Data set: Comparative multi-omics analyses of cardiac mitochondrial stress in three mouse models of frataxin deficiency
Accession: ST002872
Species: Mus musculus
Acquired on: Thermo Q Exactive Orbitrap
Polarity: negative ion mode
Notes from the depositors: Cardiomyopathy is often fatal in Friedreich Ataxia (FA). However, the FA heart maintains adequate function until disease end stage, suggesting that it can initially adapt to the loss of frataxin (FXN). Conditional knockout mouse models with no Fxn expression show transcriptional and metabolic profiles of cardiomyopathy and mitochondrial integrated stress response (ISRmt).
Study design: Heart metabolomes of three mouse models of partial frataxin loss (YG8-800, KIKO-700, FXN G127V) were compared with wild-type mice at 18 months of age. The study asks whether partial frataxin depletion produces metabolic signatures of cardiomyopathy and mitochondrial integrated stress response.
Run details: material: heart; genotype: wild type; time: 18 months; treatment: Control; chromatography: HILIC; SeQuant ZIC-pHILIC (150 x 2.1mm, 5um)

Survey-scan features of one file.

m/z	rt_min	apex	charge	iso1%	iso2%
90.020	19.11	5.4e5	-	-	-
89.024	19.11	5.2e5	-	-	-
107.025	19.14	4.7e6	1	6	3
125.036	19.14	4.1e6	1	6	3
113.036	19.14	3.5e6	1	4	8
111.020	19.14	3.1e6	1	6	5
137.036	19.14	2.7e6	1	7	-
108.020	19.14	2.5e6	1	5	29
86.025	19.14	2.0e6	1	4	-
123.020	19.14	1.7e6	-	-	-
138.031	19.14	1.7e6	-	-	-
128.035	19.14	1.6e6	1	6	-
164.047	19.14	1.6e6	-	-	-
141.031	19.14	1.4e6	-	-	-
150.031	19.14	1.4e6	1	7	8
116.035	19.14	1.4e6	-	-	-
169.062	19.14	1.3e6	1	8	-
93.009	19.14	1.1e6	-	-	-
120.020	19.14	1.1e6	-	-	-
129.031	19.14	1.1e6	-	-	-
112.040	19.14	9.9e5	-	-	-
153.031	19.14	8.9e5	-	-	-
109.004	19.14	8.8e5	-	-	-
143.046	19.14	7.2e5	-	-	-
127.015	19.14	6.9e5	-	-	-
139.015	19.14	6.4e5	-	-	-
124.015	19.14	6.3e5	-	-	-
180.041	19.14	6.1e5	-	-	-
208.073	19.14	5.3e5	-	-	-
132.020	19.14	5.0e5	-	-	-
156.041	19.14	5.0e5	-	-	-
171.041	19.14	4.6e5	-	-	-
157.062	19.14	4.0e5	-	-	-
122.036	19.16	4.2e6	1	5	7
97.041	19.16	3.7e6	1	4	-
134.036	19.16	3.7e6	-	-	-
95.025	19.16	2.3e6	1	5	-
121.041	19.16	2.3e6	-	-	-
152.046	19.16	2.1e6	-	-	-
92.025	19.16	2.1e6	1	4	18
139.051	19.16	1.7e6	1	6	7
140.047	19.16	1.7e6	1	7	19
82.030	19.16	1.6e6	-	-	-
127.051	19.16	1.4e6	1	7	-
119.025	19.16	1.3e6	1	7	14
110.036	19.16	1.3e6	-	-	-
155.046	19.16	1.3e6	1	7	-
166.062	19.16	1.3e6	1	8	-
154.062	19.16	1.1e6	-	-	-
126.031	19.16	1.1e6	-	-	-
149.047	19.16	1.0e6	-	-	-
135.020	19.16	9.7e5	-	-	-
146.036	19.16	9.2e5	1	12	-
115.051	19.16	9.2e5	-	-	-
151.051	19.16	7.9e5	1	10	-
191.057	19.16	7.8e5	-	-	-
104.025	19.16	7.4e5	-	-	-
168.041	19.16	7.0e5	-	-	-
167.046	19.16	6.6e5	-	-	-
182.057	19.16	6.4e5	-	-	-
135.031	19.16	6.4e5	-	-	-
205.073	19.16	6.2e5	-	-	-
176.046	19.16	6.1e5	-	-	-
137.047	19.16	5.9e5	-	-	-
98.036	19.16	5.8e5	-	-	-
170.057	19.16	5.5e5	-	-	-
194.057	19.16	5.4e5	-	-	-
149.036	19.16	5.2e5	-	-	-
100.040	19.16	5.1e5	-	-	-
111.056	19.16	5.1e5	-	-	-
151.062	19.16	4.6e5	-	-	-
165.042	19.16	4.5e5	-	-	-
141.067	19.16	4.3e5	-	-	-
162.031	19.16	4.2e5	-	-	-
109.041	19.18	9.4e6	1	3	-
136.052	19.18	4.2e6	1	7	2
91.030	19.18	2.4e6	1	5	4
178.062	19.18	1.2e6	-	-	-
179.057	19.18	8.0e5	-	-	-
112.052	19.18	7.8e5	-	-	-
133.041	19.18	5.8e5	-	-	-
134.047	19.18	5.8e5	-	-	-
101.024	19.18	4.0e5	-	-	-
